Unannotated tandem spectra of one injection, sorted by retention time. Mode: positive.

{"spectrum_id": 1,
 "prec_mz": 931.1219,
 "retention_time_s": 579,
 "peak_mz": [81.0317, 87.0451, 117.0928, 203.1295, 215.1457, 447.2935, 505.3373, 621.4255, 679.4539, 737.5039, 795.5507, 853.5874, 854.5886, 907.6169, 908.1187, 908.6149, 911.6201, 928.1430, 928.6431, 929.1644, 929.5616, 931.1211],
 "relInt": [4, 9, 10, 4, 4, 4, 10, 5, 5, 9, 7, 5, 4, 10, 5, 4, 4, 25, 30, 51, 6, 100]}

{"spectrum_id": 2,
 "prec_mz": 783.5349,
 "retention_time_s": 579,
 "peak_mz": [81.0298, 87.0445, 99.0816, 157.1201, 200.1274, 255.1597, 262.1755, 445.2247, 497.3305, 505.3273, 554.3463, 583.3905, 583.8821, 649.4518, 680.4665, 680.6857, 779.5381, 780.2121, 781.2177, 781.5453, 781.8723, 783.5350],
 "relInt": [4, 18, 4, 8, 6, 4, 4, 7, 4, 4, 4, 4, 4, 4, 4, 4, 6, 4, 11, 19, 25, 100]}

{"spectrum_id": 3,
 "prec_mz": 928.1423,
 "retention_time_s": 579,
 "peak_mz": [87.0436, 117.0887, 175.1294, 200.1214, 273.1900, 447.2910, 505.3322, 563.3763, 621.4280, 622.4316, 679.4696, 737.4960, 738.5054, 795.5347, 853.5930, 878.5948, 907.6157, 908.1143, 909.1315, 921.1516, 925.6586, 928.1392],
 "relInt": [100, 25, 36, 20, 18, 43, 30, 40, 47, 19, 26, 30, 21, 30, 26, 20, 60, 56, 24, 24, 25, 93]}

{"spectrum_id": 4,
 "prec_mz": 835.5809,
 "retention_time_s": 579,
 "peak_mz": [87.0422, 99.0831, 117.0916, 175.1313, 233.1783, 235.1413, 273.6956, 337.1085, 365.1263, 476.3068, 487.3050, 663.5247, 735.4931, 782.8617, 783.2166, 783.5439, 783.8817, 784.8696, 833.1025, 833.5924, 833.6677, 835.5812],
 "relInt": [13, 5, 10, 12, 5, 6, 6, 12, 4, 7, 4, 6, 5, 9, 8, 6, 8, 4, 30, 15, 11, 100]}

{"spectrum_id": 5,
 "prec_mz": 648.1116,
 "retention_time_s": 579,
 "peak_mz": [87.0442, 215.1455, 337.1053, 338.1078, 646.4288, 646.4828, 648.1073],
 "relInt": [2, 2, 100, 20, 2, 3, 17]}

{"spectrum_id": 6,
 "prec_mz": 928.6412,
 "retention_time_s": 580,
 "peak_mz": [87.0436, 99.0786, 115.0732, 175.1352, 261.1689, 341.1989, 389.2577, 447.2841, 505.3364, 563.3642, 679.4537, 737.5092, 853.5834, 878.6044, 907.6188, 908.1228, 908.6092, 909.1127, 911.6357, 925.6630, 926.7039, 928.6442],
 "relInt": [54, 11, 13, 11, 10, 15, 13, 18, 26, 15, 14, 22, 16, 13, 25, 34, 16, 14, 11, 13, 17, 100]}

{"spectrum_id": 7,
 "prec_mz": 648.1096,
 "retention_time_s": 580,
 "peak_mz": [117.0862, 215.1383, 233.1739, 247.8311, 267.1765, 337.0556, 337.1044, 338.1061, 646.4310, 648.1044],
 "relInt": [2, 3, 2, 3, 2, 4, 100, 13, 3, 24]}

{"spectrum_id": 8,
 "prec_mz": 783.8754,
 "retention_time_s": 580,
 "peak_mz": [81.0332, 87.0435, 99.0800, 101.0952, 117.0898, 233.1741, 325.2169, 373.2469, 445.2399, 496.8295, 505.3414, 563.3667, 564.3797, 737.4803, 776.2151, 780.5231, 781.2188, 781.5361, 781.8785, 782.2204, 782.3709, 783.8745],
 "relInt": [6, 24, 6, 9, 14, 12, 11, 6, 6, 6, 9, 7, 7, 6, 6, 9, 11, 19, 23, 40, 6, 100]}

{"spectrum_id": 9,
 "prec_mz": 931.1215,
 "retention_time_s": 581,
 "peak_mz": [87.0436, 115.0766, 117.0878, 175.1263, 203.1268, 273.1862, 389.2530, 505.3349, 621.4233, 737.4896, 879.1113, 880.6049, 907.6149, 908.1238, 908.6290, 911.6277, 927.1783, 927.6635, 928.1423, 928.6451, 929.1617, 931.1224],
 "relInt": [6, 2, 3, 2, 2, 2, 2, 2, 2, 2, 2, 2, 5, 9, 5, 2, 2, 2, 26, 32, 31, 100]}

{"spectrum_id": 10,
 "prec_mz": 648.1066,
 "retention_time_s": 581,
 "peak_mz": [81.0308, 117.0909, 157.1027, 186.1242, 215.1269, 244.1651, 247.8315, 256.9555, 267.1738, 337.1044, 338.1087, 361.2350, 505.3347, 646.4391, 646.4647, 648.1077],
 "relInt": [4, 7, 3, 3, 2, 3, 3, 2, 3, 100, 18, 2, 2, 2, 3, 51]}

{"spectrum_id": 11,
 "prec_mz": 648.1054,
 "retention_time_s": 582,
 "peak_mz": [81.0316, 101.0693, 115.0761, 117.0901, 175.1301, 186.1228, 215.1467, 228.8221, 233.1762, 247.8336, 267.1843, 305.8728, 337.1036, 338.1060, 409.2607, 445.2794, 447.2971, 496.8332, 505.3335, 645.4705, 646.4297, 648.1058],
 "relInt": [4, 3, 2, 7, 3, 3, 2, 2, 4, 3, 3, 3, 100, 12, 4, 3, 5, 3, 3, 3, 5, 66]}

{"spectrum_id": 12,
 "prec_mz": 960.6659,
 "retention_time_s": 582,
 "peak_mz": [87.0439, 117.0925, 175.1373, 331.2092, 337.1016, 505.3361, 550.7131, 679.4703, 737.5247, 784.5579, 795.5405, 911.6293, 914.1299, 930.6296, 931.6316, 957.1646, 957.6762, 958.0466, 958.1896, 958.6844, 959.1412, 960.6656],
 "relInt": [3, 6, 4, 3, 5, 4, 2, 2, 2, 2, 2, 2, 2, 3, 2, 3, 6, 3, 13, 14, 3, 100]}

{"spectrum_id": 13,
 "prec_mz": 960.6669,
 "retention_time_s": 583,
 "peak_mz": [87.0441, 117.0906, 175.1327, 337.1056, 359.2451, 389.2492, 446.2957, 505.3386, 563.3720, 680.4772, 793.5002, 795.5377, 950.6664, 956.6883, 957.1816, 957.6686, 957.7181, 957.9958, 958.1899, 958.5942, 958.6882, 960.6659],
 "relInt": [2, 3, 1, 4, 1, 2, 1, 4, 1, 1, 2, 2, 2, 2, 3, 4, 2, 1, 18, 2, 21, 100]}

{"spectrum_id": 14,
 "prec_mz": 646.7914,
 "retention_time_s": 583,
 "peak_mz": [117.0910, 175.1332, 215.1428, 244.1675, 247.8329, 267.1759, 273.1783, 337.1033, 371.2475, 389.2546, 447.2916, 467.3055, 496.3406, 503.3115, 505.3323, 545.3663, 563.3734, 582.3890, 608.4198, 621.4171, 622.4193, 643.9477],
 "relInt": [23, 8, 10, 7, 9, 10, 5, 100, 5, 9, 6, 7, 8, 6, 4, 5, 4, 4, 5, 8, 4, 4]}

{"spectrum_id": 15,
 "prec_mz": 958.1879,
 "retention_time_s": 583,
 "peak_mz": [87.0434, 117.0936, 175.1341, 233.1770, 244.1633, 337.0946, 389.2562, 505.3308, 563.3735, 619.3994, 621.4130, 679.4565, 737.5018, 793.5290, 795.5452, 796.5626, 853.5995, 873.5896, 899.2662, 911.6296, 950.1653, 958.1937],
 "relInt": [16, 41, 24, 19, 17, 17, 23, 16, 17, 13, 19, 16, 19, 15, 38, 14, 22, 14, 21, 20, 15, 100]}

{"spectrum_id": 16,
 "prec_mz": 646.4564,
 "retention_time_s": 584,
 "peak_mz": [81.0321, 87.0479, 101.0954, 117.0911, 157.1032, 175.1358, 186.1246, 215.1430, 236.9468, 244.1666, 247.8325, 267.1740, 337.0511, 337.1049, 389.2505, 409.2655, 438.2904, 447.2899, 467.3162, 505.3426, 563.3719, 646.4487],
 "relInt": [10, 8, 12, 23, 9, 19, 23, 13, 9, 15, 20, 13, 10, 100, 21, 15, 8, 16, 14, 12, 9, 24]}

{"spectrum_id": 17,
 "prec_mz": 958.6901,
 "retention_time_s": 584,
 "peak_mz": [81.0298, 87.0424, 99.0796, 117.0908, 255.1582, 337.1000, 447.2923, 561.3569, 563.3699, 621.4119, 622.4078, 679.4556, 680.4656, 738.5121, 795.5330, 853.5800, 854.5948, 955.7108, 956.2000, 956.9775, 957.1606, 958.6920],
 "relInt": [12, 18, 10, 22, 12, 11, 11, 11, 18, 12, 14, 20, 17, 15, 24, 18, 12, 19, 10, 13, 20, 100]}

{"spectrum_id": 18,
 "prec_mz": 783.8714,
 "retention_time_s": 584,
 "peak_mz": [81.0299, 87.0427, 99.0813, 117.0931, 175.1334, 364.2512, 389.2445, 438.2866, 467.3147, 496.3404, 525.3662, 554.3644, 737.5022, 780.2251, 780.5524, 780.9089, 781.2092, 781.5357, 781.6230, 781.8792, 782.2280, 783.8731],
 "relInt": [4, 8, 7, 9, 6, 4, 5, 4, 4, 5, 5, 5, 4, 4, 8, 4, 17, 14, 4, 27, 17, 100]}

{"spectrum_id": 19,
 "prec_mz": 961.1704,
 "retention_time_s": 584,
 "peak_mz": [117.0896, 175.1347, 186.1188, 233.1765, 337.1010, 389.2599, 563.3773, 679.4685, 680.4460, 737.5075, 795.5350, 796.5449, 853.5829, 911.6229, 949.6837, 957.1852, 957.6681, 958.1920, 958.6943, 959.1947, 959.6582, 961.1694],
 "relInt": [2, 1, 1, 2, 1, 2, 2, 2, 1, 2, 1, 1, 1, 2, 1, 2, 2, 15, 16, 9, 16, 100]}

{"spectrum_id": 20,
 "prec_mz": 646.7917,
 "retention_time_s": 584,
 "peak_mz": [81.0298, 117.0915, 157.1204, 175.1336, 186.1203, 215.1438, 244.1643, 247.8317, 267.1761, 286.8576, 305.8713, 313.2000, 337.1037, 380.2465, 389.2522, 445.2722, 447.2889, 467.3105, 496.3280, 563.3776, 621.4199, 646.7913],
 "relInt": [9, 26, 12, 14, 11, 14, 8, 10, 20, 14, 15, 7, 100, 6, 16, 7, 10, 7, 7, 10, 10, 9]}

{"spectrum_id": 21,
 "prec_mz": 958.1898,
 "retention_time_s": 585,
 "peak_mz": [117.0887, 157.1062, 175.1300, 186.1253, 215.1438, 389.2491, 445.2726, 447.2932, 505.3359, 563.3763, 619.3997, 621.4183, 679.4724, 680.4648, 737.5009, 738.5093, 795.5471, 851.5682, 853.5776, 911.6212, 956.6581, 958.1873],
 "relInt": [33, 12, 16, 26, 15, 19, 15, 24, 20, 29, 12, 26, 37, 12, 45, 13, 32, 12, 25, 17, 13, 100]}

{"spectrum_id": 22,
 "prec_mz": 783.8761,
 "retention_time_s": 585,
 "peak_mz": [87.0450, 117.0892, 186.1241, 215.1485, 244.1681, 267.1824, 305.8645, 371.2450, 389.2576, 438.2889, 467.3061, 496.3387, 505.3320, 525.3618, 563.3766, 621.4114, 776.5367, 781.2016, 781.5400, 781.8893, 782.2266, 783.8736],
 "relInt": [7, 3, 3, 3, 3, 4, 3, 3, 4, 6, 3, 7, 3, 3, 5, 3, 4, 8, 11, 21, 17, 100]}

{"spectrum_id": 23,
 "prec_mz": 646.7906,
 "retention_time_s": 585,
 "peak_mz": [81.0307, 99.0815, 117.0910, 175.1344, 186.1242, 215.1426, 228.8188, 233.1760, 244.1662, 248.1690, 267.1762, 273.1856, 305.8712, 331.2104, 337.1041, 409.2699, 438.7945, 447.2895, 505.3326, 563.3821, 621.4216, 646.7903],
 "relInt": [27, 16, 33, 12, 22, 15, 9, 12, 18, 9, 22, 14, 13, 9, 100, 13, 8, 13, 10, 14, 15, 17]}

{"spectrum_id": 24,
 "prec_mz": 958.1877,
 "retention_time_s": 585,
 "peak_mz": [99.0800, 117.0896, 175.1348, 233.1755, 313.1947, 337.1042, 447.2943, 503.3136, 505.3316, 561.3575, 563.3766, 564.3786, 621.4155, 679.4612, 737.5057, 738.5072, 795.5588, 853.5868, 854.5809, 954.6591, 955.6948, 958.1921],
 "relInt": [12, 20, 24, 11, 13, 11, 15, 11, 20, 12, 25, 19, 19, 22, 23, 14, 20, 23, 13, 10, 20, 100]}

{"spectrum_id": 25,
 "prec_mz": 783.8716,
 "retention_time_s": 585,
 "peak_mz": [87.0421, 99.0810, 101.0951, 117.0919, 200.1181, 247.8308, 305.8735, 380.2446, 389.2623, 438.2812, 467.3137, 496.8327, 574.3958, 737.4936, 776.2196, 780.5726, 781.2003, 781.2554, 781.5424, 781.8882, 782.2202, 783.8757],
 "relInt": [4, 6, 2, 4, 3, 2, 4, 2, 2, 4, 5, 3, 2, 4, 2, 3, 6, 4, 4, 18, 19, 100]}

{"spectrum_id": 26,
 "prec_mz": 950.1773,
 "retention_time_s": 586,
 "peak_mz": [99.0821, 115.0772, 117.0925, 157.1235, 175.1327, 186.1249, 215.1451, 233.1752, 244.1647, 264.1762, 273.1854, 360.2517, 447.2893, 505.3378, 621.4194, 679.4601, 737.5136, 853.5915, 945.6487, 946.1447, 946.6412, 947.1476],
 "relInt": [27, 26, 66, 18, 31, 30, 21, 32, 39, 22, 33, 22, 24, 43, 32, 26, 24, 18, 41, 100, 84, 45]}

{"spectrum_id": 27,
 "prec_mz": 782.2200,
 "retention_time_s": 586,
 "peak_mz": [87.0444, 99.0780, 117.0919, 159.1358, 175.1326, 302.2044, 363.9085, 389.2462, 438.2910, 447.2978, 467.3152, 496.8327, 505.3297, 679.4552, 737.5037, 738.5002, 776.8829, 778.5333, 778.6124, 779.5153, 780.5670, 782.2188],
 "relInt": [66, 33, 59, 23, 48, 36, 33, 22, 25, 24, 33, 26, 31, 38, 38, 35, 23, 23, 24, 22, 44, 100]}

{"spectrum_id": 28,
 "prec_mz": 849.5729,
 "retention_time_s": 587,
 "peak_mz": [87.0427, 142.9395, 157.1193, 203.1349, 264.8464, 365.1364, 531.4862, 683.5511, 762.5231, 808.0092, 826.5727, 827.0692, 828.5636, 845.0948, 845.6062, 846.0922, 846.8953, 847.0870, 847.1337, 847.5436, 847.6016, 849.5784],
 "relInt": [4, 5, 5, 4, 5, 5, 4, 4, 5, 4, 10, 16, 6, 7, 8, 7, 5, 13, 5, 5, 17, 100]}

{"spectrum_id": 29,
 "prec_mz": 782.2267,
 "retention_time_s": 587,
 "peak_mz": [81.0310, 87.0437, 99.0810, 175.1373, 186.1211, 215.1458, 229.1394, 233.1738, 267.1762, 331.2187, 389.2563, 438.2906, 447.2910, 467.8049, 505.3353, 525.3444, 563.3804, 737.5107, 779.5132, 780.2318, 780.5702, 782.2194],
 "relInt": [23, 32, 24, 27, 27, 21, 17, 19, 16, 23, 16, 25, 16, 23, 20, 17, 16, 47, 20, 16, 19, 100]}

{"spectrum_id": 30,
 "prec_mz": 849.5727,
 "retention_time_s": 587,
 "peak_mz": [97.0634, 99.0771, 101.0939, 145.0839, 264.8429, 317.1359, 337.1203, 371.2368, 531.4854, 805.5240, 808.0121, 826.5684, 827.0757, 845.0718, 845.5744, 846.6028, 846.9778, 847.0480, 847.1013, 847.5421, 847.5970, 849.5784],
 "relInt": [6, 8, 7, 7, 5, 5, 7, 5, 5, 9, 5, 13, 21, 7, 8, 6, 6, 7, 26, 7, 26, 100]}

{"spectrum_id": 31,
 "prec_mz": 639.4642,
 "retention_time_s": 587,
 "peak_mz": [81.0305, 117.0906, 157.1221, 175.1324, 215.1491, 244.1667, 247.8302, 248.1603, 267.1783, 273.1830, 302.2055, 342.2227, 371.2402, 380.2467, 389.2496, 409.2686, 438.2871, 447.2929, 467.3084, 505.3340, 525.3405, 563.3735],
 "relInt": [73, 53, 40, 41, 65, 96, 91, 50, 78, 40, 59, 40, 43, 50, 62, 84, 76, 100, 83, 60, 50, 73]}

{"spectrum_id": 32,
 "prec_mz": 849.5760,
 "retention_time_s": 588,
 "peak_mz": [99.0844, 158.1241, 186.2307, 264.1894, 337.1041, 366.1653, 531.4894, 689.9584, 797.5512, 805.5330, 807.9951, 821.5559, 826.5676, 827.0582, 827.1147, 827.5659, 845.5878, 846.5807, 847.1009, 847.5234, 847.5983, 849.5723],
 "relInt": [6, 4, 4, 4, 5, 4, 4, 5, 4, 5, 5, 5, 7, 8, 4, 6, 8, 14, 26, 7, 44, 100]}

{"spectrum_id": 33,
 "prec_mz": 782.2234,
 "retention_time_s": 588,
 "peak_mz": [87.0438, 99.0809, 117.0912, 175.1307, 203.1286, 267.1805, 371.2444, 438.2914, 447.2919, 467.3121, 496.3295, 503.3178, 505.3326, 525.3489, 612.9149, 622.4265, 641.4447, 679.4547, 737.5065, 779.4903, 780.5671, 782.2213],
 "relInt": [57, 30, 57, 47, 35, 30, 34, 36, 42, 53, 50, 36, 34, 39, 31, 34, 32, 31, 38, 46, 60, 100]}

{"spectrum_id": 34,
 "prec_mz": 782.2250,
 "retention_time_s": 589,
 "peak_mz": [81.0312, 87.0440, 99.0808, 117.0911, 157.1213, 175.1341, 186.1241, 233.1735, 273.1901, 344.9028, 363.9136, 389.2661, 447.2968, 467.3061, 496.3293, 525.3444, 583.3879, 612.4085, 737.5067, 779.5419, 780.5765, 782.2284],
 "relInt": [15, 39, 18, 38, 26, 34, 16, 14, 15, 17, 17, 19, 18, 15, 19, 22, 18, 16, 17, 14, 28, 100]}

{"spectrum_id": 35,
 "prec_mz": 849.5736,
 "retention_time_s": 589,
 "peak_mz": [81.0325, 157.1263, 164.9261, 181.0898, 203.0271, 284.8151, 365.1436, 715.1085, 760.5245, 805.5334, 807.9959, 826.5645, 827.0808, 827.5783, 845.0662, 845.5770, 846.0735, 847.0928, 847.2714, 847.5998, 847.9119, 849.5761],
 "relInt": [4, 9, 4, 3, 4, 4, 5, 3, 3, 3, 5, 11, 14, 4, 6, 10, 4, 19, 3, 25, 3, 100]}

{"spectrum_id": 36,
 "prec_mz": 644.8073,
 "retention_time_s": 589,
 "peak_mz": [81.0308, 87.0451, 117.0896, 175.1309, 186.1244, 215.1469, 244.1654, 247.8309, 267.1732, 273.1886, 302.2101, 305.8725, 325.2199, 380.2457, 389.2533, 409.2686, 438.2874, 447.2964, 467.3079, 505.3315, 621.4222, 641.4395],
 "relInt": [51, 42, 100, 55, 62, 54, 74, 70, 60, 68, 40, 56, 44, 65, 52, 44, 54, 76, 46, 74, 63, 44]}

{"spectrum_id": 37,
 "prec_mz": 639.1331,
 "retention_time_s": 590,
 "peak_mz": [81.0310, 87.0438, 157.1024, 157.1209, 175.1351, 215.1432, 233.1779, 247.8307, 248.1622, 267.1773, 273.1873, 304.2188, 305.8727, 325.2226, 389.2520, 409.2718, 409.7732, 438.2946, 447.2953, 496.3308, 503.3176, 622.4235],
 "relInt": [44, 41, 38, 24, 28, 47, 53, 100, 27, 65, 34, 24, 26, 25, 46, 46, 34, 40, 49, 40, 26, 27]}

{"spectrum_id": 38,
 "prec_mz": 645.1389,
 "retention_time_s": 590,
 "peak_mz": [81.0320, 87.0433, 99.0802, 117.0910, 175.1320, 186.1246, 233.1737, 244.1695, 247.8282, 267.1771, 273.1884, 286.8633, 305.8718, 313.2021, 389.2515, 438.2881, 438.7913, 447.2922, 505.3358, 621.4144, 622.4229, 641.1165],
 "relInt": [52, 82, 59, 77, 63, 100, 63, 79, 62, 92, 55, 58, 74, 67, 53, 50, 55, 80, 100, 100, 54, 53]}

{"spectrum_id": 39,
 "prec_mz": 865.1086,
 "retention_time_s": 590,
 "peak_mz": [87.0426, 117.0915, 157.1253, 175.1225, 233.1798, 260.1790, 302.2097, 311.7905, 365.1326, 378.2999, 782.5006, 858.1185, 860.9081, 861.2476, 861.5579, 861.5988, 862.1125, 862.6227, 863.0640, 863.1198, 863.5667, 865.1069],
 "relInt": [6, 13, 9, 7, 7, 5, 5, 7, 13, 5, 7, 5, 22, 18, 10, 10, 12, 29, 6, 6, 20, 100]}

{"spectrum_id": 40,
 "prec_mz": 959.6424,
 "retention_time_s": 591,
 "peak_mz": [87.0438, 117.0898, 331.2140, 447.2901, 505.3321, 563.3774, 621.4143, 679.4612, 737.5035, 795.5418, 853.5948, 912.6269, 936.6362, 937.1448, 937.6450, 950.1826, 955.7126, 956.2125, 957.1643, 957.6718, 957.9964, 959.6440],
 "relInt": [10, 5, 3, 6, 5, 7, 7, 9, 10, 8, 6, 4, 5, 7, 4, 5, 6, 6, 29, 34, 4, 100]}

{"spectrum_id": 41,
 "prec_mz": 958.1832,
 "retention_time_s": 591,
 "peak_mz": [87.0439, 117.0905, 203.1290, 389.2574, 418.2950, 447.2915, 505.3403, 563.3783, 621.4206, 679.4573, 737.5049, 738.5292, 795.5439, 853.5892, 854.5929, 911.6381, 936.6440, 937.1359, 937.6301, 955.7045, 956.2177, 958.1860],
 "relInt": [21, 12, 8, 11, 9, 11, 19, 23, 14, 16, 22, 8, 18, 14, 8, 12, 16, 14, 8, 11, 8, 100]}

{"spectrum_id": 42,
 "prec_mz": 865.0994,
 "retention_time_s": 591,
 "peak_mz": [87.0451, 123.0421, 233.1716, 272.1570, 337.1063, 365.1346, 530.5970, 784.2009, 785.5624, 807.8859, 818.5743, 860.5429, 860.9175, 861.2504, 861.5977, 861.6905, 862.1132, 862.5834, 862.6310, 863.1218, 863.5826, 865.1012],
 "relInt": [7, 5, 8, 7, 11, 9, 6, 7, 9, 8, 7, 6, 21, 15, 9, 6, 9, 11, 20, 19, 17, 100]}

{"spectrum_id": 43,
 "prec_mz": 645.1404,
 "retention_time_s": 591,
 "peak_mz": [81.0305, 87.0447, 99.0810, 117.0916, 175.1311, 215.1447, 244.1667, 267.1765, 313.1980, 331.2080, 380.2513, 409.7716, 438.2896, 447.2961, 467.3087, 467.8173, 496.3329, 496.8278, 505.3377, 563.3749, 621.4208, 641.9333],
 "relInt": [51, 49, 51, 59, 40, 33, 39, 67, 32, 29, 40, 41, 28, 78, 40, 32, 32, 30, 100, 62, 75, 40]}

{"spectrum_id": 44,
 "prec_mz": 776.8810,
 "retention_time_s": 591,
 "peak_mz": [81.0322, 87.0450, 99.0809, 117.0917, 175.1295, 215.1437, 233.1752, 244.1678, 291.2128, 380.2453, 389.2522, 409.2715, 438.2825, 447.2974, 467.3134, 496.3317, 505.3410, 525.3549, 563.3805, 612.4095, 621.4120, 679.4622],
 "relInt": [53, 48, 35, 100, 36, 36, 64, 33, 43, 36, 39, 38, 29, 67, 69, 74, 76, 70, 29, 37, 31, 46]}

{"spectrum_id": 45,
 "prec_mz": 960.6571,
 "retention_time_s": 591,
 "peak_mz": [87.0436, 117.0900, 389.2494, 447.2950, 505.3369, 563.3747, 621.4165, 679.4578, 737.5059, 738.5052, 795.5410, 853.5817, 936.6400, 937.1397, 937.6378, 957.1620, 957.5869, 957.6677, 958.0546, 958.1885, 958.6916, 960.6663],
 "relInt": [3, 1, 1, 1, 1, 1, 2, 1, 2, 1, 2, 1, 2, 2, 2, 9, 1, 10, 1, 18, 16, 100]}

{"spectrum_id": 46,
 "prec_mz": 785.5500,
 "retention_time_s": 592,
 "peak_mz": [117.0919, 215.1446, 267.1799, 363.9164, 438.2924, 525.3496, 679.4677, 781.8943, 782.2261, 782.5602, 782.8596, 783.0519, 783.1966, 783.5402, 783.8774],
 "relInt": [3, 2, 2, 2, 2, 3, 2, 6, 9, 9, 6, 2, 8, 65, 100]}

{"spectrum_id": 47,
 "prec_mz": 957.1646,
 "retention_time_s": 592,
 "peak_mz": [81.0318, 87.0432, 117.0916, 157.1236, 175.1334, 447.2937, 505.3339, 563.3835, 621.4199, 679.4619, 680.4586, 737.4971, 738.5085, 795.5452, 853.5900, 911.6223, 936.6365, 937.1289, 937.6497, 954.6738, 955.1919, 957.1647],
 "relInt": [13, 50, 30, 14, 18, 19, 15, 31, 14, 14, 19, 23, 15, 23, 18, 16, 29, 21, 25, 12, 21, 100]}

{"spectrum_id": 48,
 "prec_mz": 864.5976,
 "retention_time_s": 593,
 "peak_mz": [157.1219, 207.1229, 255.1565, 255.2290, 273.1813, 293.1971, 306.6772, 351.2495, 373.2382, 527.2672, 786.5167, 825.4835, 860.2537, 860.5496, 860.5844, 860.9151, 861.2503, 861.5867, 861.9282, 862.1095, 862.6357, 864.5938],
 "relInt": [14, 6, 6, 5, 6, 5, 5, 6, 5, 8, 5, 5, 10, 8, 11, 24, 24, 12, 7, 13, 22, 100]}

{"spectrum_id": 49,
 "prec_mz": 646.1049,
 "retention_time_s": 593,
 "peak_mz": [81.0305, 87.0446, 115.0714, 117.0898, 175.1332, 215.1462, 233.1754, 244.1640, 247.8283, 267.1862, 273.1885, 305.8786, 331.2064, 337.1027, 389.2569, 409.2718, 447.2926, 467.3014, 505.3333, 563.3780, 621.4159, 622.4250],
 "relInt": [27, 30, 23, 44, 18, 53, 24, 26, 21, 23, 22, 29, 18, 100, 19, 22, 26, 26, 20, 21, 38, 20]}

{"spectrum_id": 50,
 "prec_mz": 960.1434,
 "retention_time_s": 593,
 "peak_mz": [87.0433, 101.0941, 117.0896, 447.3014, 621.4189, 622.4188, 680.4556, 737.4972, 795.5425, 853.5836, 911.6179, 936.6334, 937.1424, 937.6233, 937.6717, 938.1393, 956.2160, 956.6868, 957.1602, 957.6639, 958.1760, 960.1401],
 "relInt": [9, 2, 2, 3, 3, 3, 2, 2, 2, 2, 2, 5, 7, 2, 2, 3, 2, 2, 24, 30, 38, 100]}

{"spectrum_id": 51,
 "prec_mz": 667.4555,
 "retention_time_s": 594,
 "peak_mz": [81.0301, 87.0419, 117.0898, 157.1049, 175.1306, 186.1293, 203.1322, 247.8312, 305.8751, 325.2182, 337.1108, 365.1315, 445.2752, 447.2925, 489.3127, 563.3702, 665.1260, 665.4716, 665.5786, 665.8093, 665.9541, 667.4557],
 "relInt": [5, 8, 9, 4, 6, 4, 4, 6, 4, 5, 4, 5, 4, 4, 5, 4, 4, 10, 5, 7, 8, 100]}

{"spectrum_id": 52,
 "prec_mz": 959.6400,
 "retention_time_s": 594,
 "peak_mz": [87.0432, 99.0820, 175.1321, 203.1326, 331.2130, 389.2508, 505.3273, 563.3769, 737.5048, 738.5001, 795.5363, 908.1144, 911.6179, 936.6432, 937.1393, 937.6489, 938.1400, 955.7161, 956.1838, 957.1652, 957.6651, 959.6435],
 "relInt": [9, 4, 3, 3, 3, 3, 5, 5, 5, 3, 4, 4, 3, 12, 12, 6, 4, 3, 4, 27, 24, 100]}

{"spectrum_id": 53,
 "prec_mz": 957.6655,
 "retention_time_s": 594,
 "peak_mz": [81.0307, 87.0447, 99.0789, 117.0895, 255.1547, 337.1021, 505.3354, 563.3707, 603.4135, 621.4135, 622.4122, 737.5004, 795.5296, 853.5919, 936.6350, 937.1309, 937.6343, 938.1328, 954.6803, 955.1858, 955.6971, 957.6692],
 "relInt": [11, 62, 10, 14, 13, 10, 16, 13, 11, 16, 13, 17, 17, 15, 36, 21, 21, 13, 18, 32, 14, 100]}

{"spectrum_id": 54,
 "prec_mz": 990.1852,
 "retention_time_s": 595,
 "peak_mz": [175.1333, 337.1058, 447.2952, 503.3304, 563.3770, 679.4596, 737.4957, 759.5825, 902.0944, 903.1022, 909.6393, 937.6619, 960.6620, 961.1758, 986.6975, 987.1226, 987.2019, 987.7114, 987.9287, 988.2070, 988.6793, 990.1921],
 "relInt": [3, 3, 3, 3, 4, 5, 4, 3, 3, 3, 3, 3, 4, 3, 5, 4, 7, 24, 4, 9, 42, 100]}

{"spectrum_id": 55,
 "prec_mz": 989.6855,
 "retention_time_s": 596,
 "peak_mz": [81.0314, 99.0822, 175.1308, 337.1039, 387.2405, 679.4497, 737.5059, 903.1600, 913.6317, 938.6674, 960.1416, 969.6829, 979.2079, 985.7505, 986.2198, 986.6722, 986.7159, 987.2037, 987.6313, 987.7030, 988.1777, 989.6880],
 "relInt": [3, 3, 3, 7, 2, 2, 3, 2, 3, 3, 3, 4, 2, 5, 4, 6, 4, 16, 3, 17, 3, 100]}

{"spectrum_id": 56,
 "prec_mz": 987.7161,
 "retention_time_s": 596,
 "peak_mz": [115.0778, 117.0895, 186.1230, 206.1466, 271.1562, 313.1956, 365.1349, 661.4244, 679.4648, 680.4666, 737.5049, 854.6003, 880.5974, 902.6205, 960.1310, 966.1677, 969.6824, 978.6995, 983.2017, 984.7726, 986.2070, 987.7210],
 "relInt": [13, 16, 32, 19, 20, 20, 13, 15, 16, 14, 25, 15, 18, 17, 15, 18, 18, 14, 17, 18, 22, 100]}

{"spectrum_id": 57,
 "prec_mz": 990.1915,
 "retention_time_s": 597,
 "peak_mz": [115.0764, 117.0896, 175.1311, 186.1255, 244.1679, 337.1076, 621.4182, 679.4742, 680.4645, 795.5504, 960.1240, 960.6860, 979.6915, 986.1934, 986.6888, 987.2098, 987.7202, 988.0480, 988.2116, 988.5947, 988.6768, 990.1901],
 "relInt": [2, 4, 2, 2, 2, 3, 2, 2, 2, 3, 1, 2, 2, 2, 5, 16, 15, 2, 13, 2, 26, 100]}

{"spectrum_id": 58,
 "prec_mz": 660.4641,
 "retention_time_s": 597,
 "peak_mz": [87.0450, 99.0811, 115.0733, 117.0897, 166.1266, 175.1317, 215.1425, 233.1701, 247.8318, 267.1706, 273.1830, 331.2271, 380.2365, 389.2542, 467.3161, 496.3257, 563.3819, 619.4086, 657.4362, 657.7714, 658.1054, 658.4438],
 "relInt": [18, 35, 19, 68, 18, 38, 24, 19, 19, 21, 24, 24, 18, 21, 24, 18, 21, 18, 100, 99, 48, 36]}

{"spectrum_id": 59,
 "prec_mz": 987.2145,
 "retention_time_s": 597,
 "peak_mz": [81.0316, 87.0429, 97.0687, 101.0960, 117.0930, 177.1234, 233.1745, 329.2570, 337.0973, 447.2919, 563.3652, 677.4612, 679.4492, 738.5033, 853.5931, 903.1169, 911.6124, 969.6660, 983.6076, 983.6716, 985.6942, 987.2083],
 "relInt": [13, 16, 15, 13, 12, 19, 16, 13, 19, 23, 15, 15, 15, 15, 24, 21, 13, 12, 13, 19, 15, 100]}

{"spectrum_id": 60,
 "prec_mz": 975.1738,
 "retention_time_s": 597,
 "peak_mz": [87.0438, 99.0799, 101.0968, 117.0926, 145.0858, 157.1183, 175.1314, 186.1225, 233.1790, 243.1658, 337.1033, 417.2404, 506.3500, 795.5456, 919.2948, 919.6296, 951.6509, 952.1541, 971.6365, 972.1911, 973.1904, 975.1638],
 "relInt": [10, 8, 13, 14, 8, 10, 14, 7, 8, 8, 8, 8, 8, 8, 12, 11, 13, 8, 7, 19, 18, 100]}

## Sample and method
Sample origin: Homo sapiens
Mass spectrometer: maXis
Preparation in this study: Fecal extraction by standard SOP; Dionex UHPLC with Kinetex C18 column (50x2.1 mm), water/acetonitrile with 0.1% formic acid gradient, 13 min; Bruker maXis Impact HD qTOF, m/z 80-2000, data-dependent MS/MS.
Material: feces
Data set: Danone fermentation study
